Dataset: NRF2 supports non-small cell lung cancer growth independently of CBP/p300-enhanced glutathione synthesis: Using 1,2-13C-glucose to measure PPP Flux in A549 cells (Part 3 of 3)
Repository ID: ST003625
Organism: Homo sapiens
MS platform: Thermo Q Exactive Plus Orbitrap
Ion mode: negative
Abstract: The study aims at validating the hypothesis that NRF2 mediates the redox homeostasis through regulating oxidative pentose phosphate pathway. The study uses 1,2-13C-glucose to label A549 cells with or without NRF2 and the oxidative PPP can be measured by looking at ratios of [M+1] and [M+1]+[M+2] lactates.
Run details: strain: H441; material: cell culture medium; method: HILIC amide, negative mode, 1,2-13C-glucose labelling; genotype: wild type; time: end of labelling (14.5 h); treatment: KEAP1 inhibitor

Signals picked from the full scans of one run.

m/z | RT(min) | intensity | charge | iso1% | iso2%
282.796 | 5.29 | 1.7e5 | - | - | -
60.031 | 5.29 | 1.3e5 | - | - | -
279.000 | 5.31 | 1.1e5 | 1 | 29 | -
297.153 | 5.31 | 8.7e4 | - | - | -
252.979 | 5.31 | 1.1e5 | - | - | -
76.969 | 5.31 | 1.1e5 | - | - | -
116.933 | 5.31 | 4.5e5 | - | - | -
142.016 | 5.31 | 2.4e5 | - | - | -
169.877 | 5.32 | 2.0e5 | - | - | -
125.899 | 5.33 | 2.7e5 | - | - | -
155.064 | 5.34 | 7.4e4 | - | - | -
61.019 | 5.35 | 1.6e5 | - | - | -
218.999 | 5.35 | 1.2e5 | - | - | -
137.026 | 5.35 | 7.8e4 | - | - | -
389.063 | 5.36 | 7.5e4 | - | - | -
137.939 | 5.36 | 2.8e5 | - | - | -
222.968 | 5.38 | 8.0e4 | - | - | -
511.759 | 5.38 | 1.4e5 | - | - | -
154.996 | 5.38 | 8.6e4 | - | - | -
155.064 | 5.38 | 8.4e4 | - | - | -
130.956 | 5.39 | 1.1e5 | - | - | -
116.969 | 5.39 | 7.2e4 | - | - | -
278.001 | 5.39 | 9.7e5 | - | - | -
217.011 | 5.40 | 1.5e5 | - | - | -
125.042 | 5.40 | 3.3e5 | - | - | -
256.961 | 5.40 | 2.2e5 | - | - | -
325.967 | 5.40 | 1.1e5 | - | - | -
110.024 | 5.40 | 7.6e4 | - | - | -
116.933 | 5.41 | 4.4e5 | - | - | -
117.927 | 5.41 | 1.1e6 | - | - | -
248.960 | 5.41 | 8.4e4 | - | - | -
116.923 | 5.41 | 7.4e4 | - | - | -
146.965 | 5.42 | 6.1e5 | - | - | -
125.899 | 5.42 | 3.0e5 | - | - | -
250.361 | 5.42 | 8.9e4 | - | - | -
116.968 | 5.42 | 8.0e4 | - | - | -
154.995 | 5.42 | 7.9e4 | - | - | -
120.021 | 5.42 | 1.9e5 | - | - | -
306.452 | 5.43 | 9.2e4 | - | - | -
105.988 | 5.43 | 8.2e4 | - | - | -
125.899 | 5.44 | 2.6e5 | - | - | -
61.019 | 5.44 | 1.9e5 | - | - | -
120.021 | 5.44 | 1.3e5 | - | - | -
60.001 | 5.45 | 9.4e4 | - | - | -
376.045 | 5.45 | 7.6e4 | - | - | -
383.317 | 5.45 | 3.2e5 | - | - | -
61.020 | 5.46 | 1.8e5 | - | - | -
76.969 | 5.46 | 1.1e5 | - | - | -
141.022 | 5.46 | 7.2e4 | - | - | -
60.019 | 5.47 | 2.3e5 | - | - | -
217.011 | 5.47 | 1.4e5 | - | - | -
248.960 | 5.47 | 8.7e4 | - | - | -
61.032 | 5.47 | 7.0e4 | - | - | -
117.928 | 5.48 | 1.2e6 | - | - | -
135.944 | 5.48 | 7.0e5 | - | - | -
155.063 | 5.48 | 9.1e4 | - | - | -
116.923 | 5.48 | 7.0e4 | - | - | -
220.971 | 5.49 | 1.4e5 | - | - | -
306.452 | 5.49 | 8.4e4 | - | - | -
60.019 | 5.49 | 2.1e5 | - | - | -
60.001 | 5.49 | 1.7e5 | - | - | -
116.887 | 5.49 | 8.2e4 | - | - | -
134.864 | 5.49 | 7.6e4 | - | - | -
234.921 | 5.50 | 9.7e4 | - | - | -
383.881 | 5.50 | 7.3e4 | - | - | -
94.979 | 5.50 | 1.1e6 | - | - | -
154.946 | 5.50 | 9.8e5 | - | - | -
116.933 | 5.52 | 4.8e5 | - | - | -
137.026 | 5.53 | 7.8e4 | - | - | -
62.003 | 5.53 | 2.7e5 | - | - | -
237.951 | 5.54 | 2.3e5 | - | - | -
288.291 | 5.54 | 1.1e5 | - | - | -
200.023 | 5.55 | 1.2e5 | - | - | -
125.899 | 5.55 | 2.8e5 | - | - | -
116.933 | 5.57 | 4.9e5 | - | - | -
96.976 | 5.58 | 1.2e5 | - | - | -
216.991 | 5.58 | 7.0e4 | - | - | -
120.021 | 5.59 | 1.4e5 | - | - | -
136.990 | 5.60 | 4.0e5 | - | - | -
60.001 | 5.61 | 1.3e5 | - | - | -
60.019 | 5.61 | 2.2e5 | - | - | -
60.031 | 5.61 | 1.4e5 | - | - | -
116.923 | 5.61 | 7.3e4 | - | - | -
125.899 | 5.62 | 2.7e5 | - | - | -
248.960 | 5.62 | 7.9e4 | - | - | -
61.019 | 5.63 | 1.7e5 | - | - | -
327.087 | 5.63 | 1.2e5 | - | - | -
116.933 | 5.64 | 4.6e5 | - | - | -
137.026 | 5.66 | 7.7e4 | - | - | -
136.990 | 5.66 | 4.0e5 | - | - | -
383.568 | 5.66 | 1.4e5 | - | - | -
154.937 | 5.66 | 8.7e4 | - | - | -
125.899 | 5.67 | 2.6e5 | - | - | -
94.979 | 5.68 | 1.1e6 | - | - | -
60.031 | 5.68 | 1.7e5 | - | - | -
120.021 | 5.69 | 1.2e5 | - | - | -
125.899 | 5.70 | 2.5e5 | - | - | -
154.940 | 5.70 | 7.6e4 | - | - | -
116.933 | 5.71 | 4.7e5 | - | - | -
120.021 | 5.73 | 8.7e4 | - | - | -
136.990 | 5.74 | 4.3e5 | - | - | -
125.899 | 5.74 | 2.8e5 | - | - | -
126.904 | 5.75 | 7.6e4 | - | - | -
354.086 | 5.76 | 1.2e5 | - | - | -
154.937 | 5.76 | 8.0e4 | - | - | -
216.992 | 5.77 | 7.4e4 | - | - | -
155.063 | 5.77 | 9.2e4 | - | - | -
217.011 | 5.79 | 1.4e5 | - | - | -
197.154 | 5.80 | 7.3e4 | - | - | -
155.063 | 5.82 | 9.0e4 | - | - | -
116.933 | 5.83 | 5.0e5 | - | - | -
425.124 | 5.83 | 2.9e5 | - | - | -
383.066 | 5.83 | 1.1e5 | - | - | -
154.996 | 5.84 | 7.2e4 | - | - | -
369.097 | 5.85 | 1.3e5 | - | - | -
60.014 | 5.86 | 9.5e4 | - | - | -
137.026 | 5.86 | 8.3e4 | - | - | -
125.899 | 5.86 | 3.2e5 | - | - | -
116.933 | 5.87 | 4.1e5 | - | - | -
144.066 | 5.87 | 8.0e4 | - | - | -
496.161 | 5.88 | 9.0e4 | - | - | -
65.013 | 5.89 | 9.7e5 | - | - | -
120.019 | 5.91 | 9.0e4 | - | - | -
123.901 | 5.92 | 8.7e5 | - | - | -
398.124 | 5.92 | 4.2e5 | - | - | -
125.899 | 5.92 | 3.4e5 | - | - | -
136.990 | 5.93 | 4.1e5 | - | - | -
116.933 | 5.93 | 3.9e5 | - | - | -
129.055 | 5.94 | 3.6e5 | - | - | -
293.176 | 5.95 | 1.4e5 | 1 | 24 | -
186.076 | 5.95 | 1.3e5 | - | - | -
469.161 | 5.95 | 1.2e5 | - | - | -
224.989 | 5.96 | 3.4e5 | - | - | -
267.054 | 5.96 | 1.1e5 | - | - | -
154.938 | 5.96 | 8.9e4 | - | - | -
130.930 | 5.98 | 7.3e4 | - | - | -
309.171 | 5.98 | 7.2e4 | - | - | -
327.003 | 5.98 | 9.4e4 | - | - | -
399.126 | 5.98 | 7.4e4 | - | - | -
185.045 | 5.99 | 1.0e5 | - | - | -
155.064 | 5.99 | 8.0e4 | - | - | -
173.104 | 5.99 | 1.8e5 | - | - | -
116.933 | 6.00 | 4.2e5 | - | - | -
154.939 | 6.00 | 8.7e4 | - | - | -
116.933 | 6.03 | 4.0e5 | - | - | -
60.019 | 6.03 | 2.1e5 | - | - | -
123.055 | 6.04 | 8.7e4 | - | - | -
155.063 | 6.05 | 9.5e4 | - | - | -
60.031 | 6.05 | 1.6e5 | - | - | -
112.954 | 6.08 | 3.5e5 | - | - | -
282.545 | 6.08 | 9.7e4 | - | - | -
216.991 | 6.08 | 8.3e4 | - | - | -
365.556 | 6.08 | 1.2e5 | - | - | -
456.996 | 6.08 | 1.2e5 | - | - | -
243.034 | 6.09 | 1.4e5 | - | - | -
217.011 | 6.10 | 1.4e5 | - | - | -
154.938 | 6.10 | 8.9e4 | - | - | -
146.907 | 6.10 | 8.8e4 | - | - | -
94.979 | 6.10 | 1.1e6 | - | - | -
116.933 | 6.10 | 4.6e5 | - | - | -
164.512 | 6.11 | 7.4e4 | - | - | -
377.062 | 6.12 | 2.5e5 | - | - | -
143.915 | 6.12 | 7.4e4 | - | - | -
125.899 | 6.13 | 2.2e5 | - | - | -
243.368 | 6.14 | 8.0e4 | - | - | -
125.899 | 6.15 | 2.5e5 | - | - | -
210.900 | 6.15 | 7.6e4 | - | - | -
61.019 | 6.15 | 1.8e5 | - | - | -
115.039 | 6.16 | 4.8e5 | - | - | -
125.899 | 6.17 | 2.2e5 | - | - | -
384.390 | 6.17 | 8.7e4 | - | - | -
279.000 | 6.18 | 1.1e5 | - | - | -
120.021 | 6.18 | 1.2e5 | - | - | -
169.877 | 6.19 | 1.7e5 | - | - | -
76.969 | 6.19 | 1.1e5 | - | - | -
143.915 | 6.19 | 8.2e4 | - | - | -
154.940 | 6.19 | 7.9e4 | - | - | -
383.317 | 6.20 | 1.5e5 | - | - | -
91.030 | 6.20 | 8.0e4 | - | - | -
383.568 | 6.20 | 7.5e4 | - | - | -
388.562 | 6.20 | 7.4e4 | - | - | -
137.026 | 6.21 | 7.7e4 | - | - | -
511.091 | 6.21 | 8.3e4 | - | - | -
388.812 | 6.21 | 7.4e4 | - | - | -
136.990 | 6.22 | 4.3e5 | - | - | -
328.046 | 6.22 | 9.5e4 | - | - | -
364.562 | 6.22 | 7.8e4 | 2 | 46 | -
155.063 | 6.23 | 9.8e4 | - | - | -
94.979 | 6.23 | 1.1e6 | - | - | -
116.933 | 6.23 | 4.5e5 | - | - | -
377.397 | 6.24 | 1.7e5 | - | - | -
114.935 | 6.25 | 9.3e5 | - | - | -
365.054 | 6.25 | 2.2e5 | - | - | -
95.951 | 6.25 | 3.8e5 | - | - | -
374.992 | 6.26 | 3.3e5 | - | - | -
125.899 | 6.26 | 2.1e5 | - | - | -
118.926 | 6.27 | 2.8e5 | - | - | -
60.019 | 6.28 | 2.2e5 | - | - | -
137.026 | 6.28 | 8.6e4 | - | - | -
116.968 | 6.28 | 7.5e4 | - | - | -
217.106 | 6.28 | 7.1e4 | - | - | -
125.899 | 6.30 | 2.2e5 | - | - | -
383.066 | 6.30 | 1.6e5 | - | - | -
282.545 | 6.31 | 9.8e4 | - | - | -
132.867 | 6.31 | 9.6e4 | - | - | -
377.731 | 6.31 | 7.6e4 | - | - | -
125.899 | 6.34 | 1.8e5 | - | - | -
61.971 | 6.34 | 2.4e5 | - | - | -
154.938 | 6.34 | 9.9e4 | - | - | -
217.011 | 6.35 | 1.4e5 | - | - | -
136.990 | 6.35 | 4.1e5 | - | - | -
123.901 | 6.36 | 6.6e5 | - | - | -
116.933 | 6.36 | 4.1e5 | - | - | -
125.899 | 6.36 | 2.0e5 | - | - | -
125.899 | 6.38 | 2.2e5 | - | - | -
94.979 | 6.38 | 1.2e6 | - | - | -
155.064 | 6.38 | 9.4e4 | - | - | -
116.969 | 6.38 | 7.8e4 | - | - | -
175.953 | 6.39 | 7.1e4 | - | - | -
117.928 | 6.40 | 1.1e6 | - | - | -
135.944 | 6.40 | 1.0e6 | - | - | -
125.899 | 6.40 | 2.0e5 | - | - | -
297.244 | 6.40 | 8.0e4 | - | - | -
217.011 | 6.41 | 1.3e5 | - | - | -
116.933 | 6.42 | 4.3e5 | - | - | -
511.091 | 6.42 | 7.1e4 | - | - | -
282.545 | 6.43 | 9.7e4 | - | - | -
383.317 | 6.43 | 1.1e5 | - | - | -
76.969 | 6.43 | 1.1e5 | - | - | -
94.979 | 6.44 | 1.2e6 | - | - | -
123.901 | 6.45 | 5.9e5 | - | - | -
117.927 | 6.46 | 1.1e6 | - | - | -
125.899 | 6.47 | 2.2e5 | - | - | -
155.063 | 6.47 | 9.8e4 | - | - | -
116.968 | 6.47 | 7.6e4 | - | - | -
120.021 | 6.48 | 9.7e4 | - | - | -
117.928 | 6.49 | 1.1e6 | - | - | -
94.979 | 6.50 | 1.1e6 | - | - | -
125.899 | 6.50 | 2.1e5 | - | - | -
250.361 | 6.50 | 7.3e4 | - | - | -
142.016 | 6.51 | 1.6e5 | - | - | -
114.935 | 6.51 | 8.2e5 | - | - | -
154.996 | 6.51 | 8.9e4 | - | - | -
154.938 | 6.52 | 1.0e5 | - | - | -
116.923 | 6.52 | 7.3e4 | - | - | -
76.969 | 6.52 | 1.3e5 | - | - | -
116.886 | 6.52 | 8.4e4 | - | - | -
137.026 | 6.54 | 8.3e4 | - | - | -
217.011 | 6.54 | 1.2e5 | - | - | -
172.964 | 6.55 | 7.6e4 | - | - | -
94.979 | 6.55 | 1.2e6 | - | - | -
164.011 | 6.55 | 3.0e5 | 2 | 26 | -
116.933 | 6.56 | 3.6e5 | - | - | -
76.969 | 6.59 | 1.1e5 | - | - | -
282.795 | 6.59 | 7.2e4 | - | - | -
117.927 | 6.60 | 1.2e6 | - | - | -
116.933 | 6.60 | 4.2e5 | - | - | -
134.894 | 6.60 | 1.7e5 | - | - | -
383.317 | 6.60 | 1.0e5 | - | - | -
76.969 | 6.60 | 1.0e5 | - | - | -
96.008 | 6.60 | 7.5e4 | - | - | -
125.899 | 6.60 | 2.0e5 | - | - | -
116.969 | 6.60 | 8.5e4 | - | - | -
217.107 | 6.60 | 8.0e4 | - | - | -
155.064 | 6.61 | 1.0e5 | - | - | -
154.939 | 6.63 | 9.6e4 | - | - | -
383.568 | 6.64 | 7.2e4 | - | - | -
116.933 | 6.64 | 3.9e5 | - | - | -
125.899 | 6.65 | 1.9e5 | - | - | -
116.970 | 6.65 | 7.7e4 | - | - | -
117.927 | 6.65 | 1.1e6 | - | - | -
136.990 | 6.65 | 4.7e5 | - | - | -
76.969 | 6.66 | 1.3e5 | - | - | -
125.899 | 6.66 | 1.9e5 | - | - | -
137.026 | 6.66 | 9.4e4 | - | - | -
155.063 | 6.67 | 1.0e5 | - | - | -
94.979 | 6.68 | 1.2e6 | - | - | -
217.011 | 6.71 | 1.2e5 | - | - | -
282.796 | 6.71 | 1.0e5 | - | - | -
154.946 | 6.71 | 1.3e6 | - | - | -
137.026 | 6.71 | 7.4e4 | - | - | -
94.979 | 6.72 | 1.2e6 | - | - | -
116.923 | 6.72 | 8.1e4 | - | - | -
288.040 | 6.72 | 7.2e4 | - | - | -
117.928 | 6.72 | 1.2e6 | - | - | -
125.899 | 6.73 | 1.7e5 | - | - | -
68.013 | 6.73 | 1.5e5 | - | - | -
114.935 | 6.73 | 7.7e5 | - | - | -
252.924 | 6.73 | 7.7e4 | - | - | -
116.968 | 6.74 | 8.6e4 | - | - | -
94.979 | 6.74 | 1.2e6 | - | - | -
60.031 | 6.74 | 1.5e5 | - | - | -
125.899 | 6.75 | 2.1e5 | - | - | -
282.545 | 6.76 | 9.9e4 | - | - | -
116.933 | 6.77 | 3.3e5 | - | - | -
238.950 | 6.77 | 7.4e4 | - | - | -
117.927 | 6.77 | 1.2e6 | - | - | -
96.968 | 6.77 | 1.3e6 | - | - | -
94.979 | 6.78 | 1.3e6 | - | - | -
383.066 | 6.78 | 1.3e5 | - | - | -
154.938 | 6.78 | 1.1e5 | - | - | -
125.899 | 6.78 | 1.6e5 | - | - | -
117.928 | 6.80 | 1.0e6 | - | - | -
125.899 | 6.81 | 1.9e5 | - | - | -
511.091 | 6.81 | 8.1e4 | - | - | -
137.026 | 6.83 | 9.0e4 | - | - | -
117.927 | 6.83 | 1.2e6 | - | - | -
116.933 | 6.84 | 3.4e5 | - | - | -
154.940 | 6.84 | 9.0e4 | - | - | -
116.923 | 6.84 | 8.1e4 | - | - | -
125.899 | 6.85 | 1.8e5 | - | - | -
76.969 | 6.85 | 1.0e5 | - | - | -
60.019 | 6.85 | 1.9e5 | - | - | -
60.001 | 6.85 | 1.1e5 | - | - | -
60.014 | 6.86 | 1.0e5 | - | - | -
125.899 | 6.87 | 1.9e5 | - | - | -
61.019 | 6.87 | 1.3e5 | - | - | -
94.979 | 6.88 | 1.2e6 | - | - | -
117.928 | 6.88 | 1.2e6 | - | - | -
96.968 | 6.88 | 1.1e6 | - | - | -
137.026 | 6.91 | 9.5e4 | - | - | -
136.990 | 6.91 | 5.1e5 | - | - | -
155.063 | 6.91 | 1.1e5 | - | - | -
116.968 | 6.91 | 8.8e4 | - | - | -
173.030 | 6.91 | 7.4e4 | - | - | -
125.899 | 6.92 | 1.5e5 | - | - | -
172.949 | 6.93 | 7.6e4 | - | - | -
96.968 | 6.93 | 1.1e6 | - | - | -
116.923 | 6.93 | 7.7e4 | - | - | -
116.933 | 6.94 | 3.9e5 | - | - | -
154.938 | 6.95 | 1.0e5 | - | - | -
76.969 | 6.95 | 1.2e5 | - | - | -
172.883 | 6.96 | 7.1e4 | - | - | -
61.971 | 6.96 | 2.4e5 | - | - | -
125.899 | 6.96 | 1.5e5 | - | - | -
96.968 | 6.99 | 1.0e6 | - | - | -
137.939 | 7.00 | 3.8e5 | - | - | -
61.019 | 7.00 | 1.3e5 | - | - | -
155.064 | 7.00 | 1.1e5 | - | - | -
120.021 | 7.00 | 7.6e4 | - | - | -
117.927 | 7.00 | 1.2e6 | - | - | -
116.969 | 7.00 | 8.7e4 | - | - | -
154.940 | 7.02 | 1.0e5 | - | - | -
137.026 | 7.02 | 9.6e4 | - | - | -
60.001 | 7.02 | 1.2e5 | - | - | -
116.887 | 7.02 | 8.4e4 | - | - | -
60.019 | 7.03 | 2.0e5 | - | - | -
172.949 | 7.03 | 8.8e4 | - | - | -
125.899 | 7.04 | 2.1e5 | - | - | -
76.969 | 7.04 | 1.2e5 | - | - | -
60.031 | 7.04 | 1.5e5 | - | - | -
116.968 | 7.04 | 8.7e4 | - | - | -
62.003 | 7.05 | 2.3e5 | - | - | -
155.063 | 7.05 | 1.1e5 | - | - | -
116.923 | 7.05 | 7.8e4 | - | - | -
117.927 | 7.06 | 1.3e6 | - | - | -
129.055 | 7.06 | 3.4e5 | - | - | -
96.968 | 7.06 | 1.0e6 | - | - | -
125.899 | 7.07 | 1.8e5 | - | - | -
143.990 | 7.07 | 7.8e4 | - | - | -
94.979 | 7.08 | 1.3e6 | - | - | -
117.928 | 7.10 | 1.2e6 | - | - | -
96.968 | 7.10 | 9.6e5 | - | - | -
154.938 | 7.10 | 1.1e5 | - | - | -
172.883 | 7.10 | 7.6e4 | - | - | -
227.092 | 7.10 | 7.0e4 | - | - | -
125.899 | 7.11 | 1.9e5 | - | - | -
76.969 | 7.11 | 1.1e5 | - | - | -
142.019 | 7.12 | 3.2e5 | - | - | -
217.011 | 7.12 | 1.2e5 | - | - | -
243.033 | 7.12 | 1.2e5 | - | - | -
116.968 | 7.12 | 8.8e4 | - | - | -
116.923 | 7.12 | 8.1e4 | - | - | -
116.933 | 7.13 | 3.6e5 | - | - | -
61.019 | 7.13 | 1.4e5 | - | - | -
99.924 | 7.14 | 1.3e5 | - | - | -
117.928 | 7.15 | 1.2e6 | - | - | -
116.886 | 7.15 | 9.2e4 | - | - | -
116.923 | 7.15 | 8.8e4 | - | - | -
172.949 | 7.15 | 8.4e4 | - | - | -
94.979 | 7.16 | 1.3e6 | - | - | -
96.968 | 7.17 | 9.6e5 | - | - | -
137.939 | 7.17 | 4.6e5 | - | - | -
137.026 | 7.17 | 1.0e5 | - | - | -
383.066 | 7.18 | 8.6e4 | - | - | -
117.927 | 7.18 | 1.3e6 | - | - | -
125.899 | 7.18 | 2.0e5 | - | - | -
172.965 | 7.18 | 8.8e4 | - | - | -
155.064 | 7.19 | 1.1e5 | - | - | -
96.968 | 7.19 | 8.8e5 | - | - | -
116.968 | 7.19 | 9.5e4 | - | - | -
173.031 | 7.19 | 7.3e4 | - | - | -
125.899 | 7.20 | 1.7e5 | - | - | -
61.019 | 7.20 | 1.5e5 | - | - | -
116.933 | 7.21 | 4.0e5 | - | - | -
116.923 | 7.21 | 8.0e4 | - | - | -
154.940 | 7.22 | 1.0e5 | - | - | -
137.026 | 7.23 | 8.5e4 | - | - | -
116.923 | 7.23 | 8.1e4 | - | - | -
76.969 | 7.24 | 1.2e5 | - | - | -
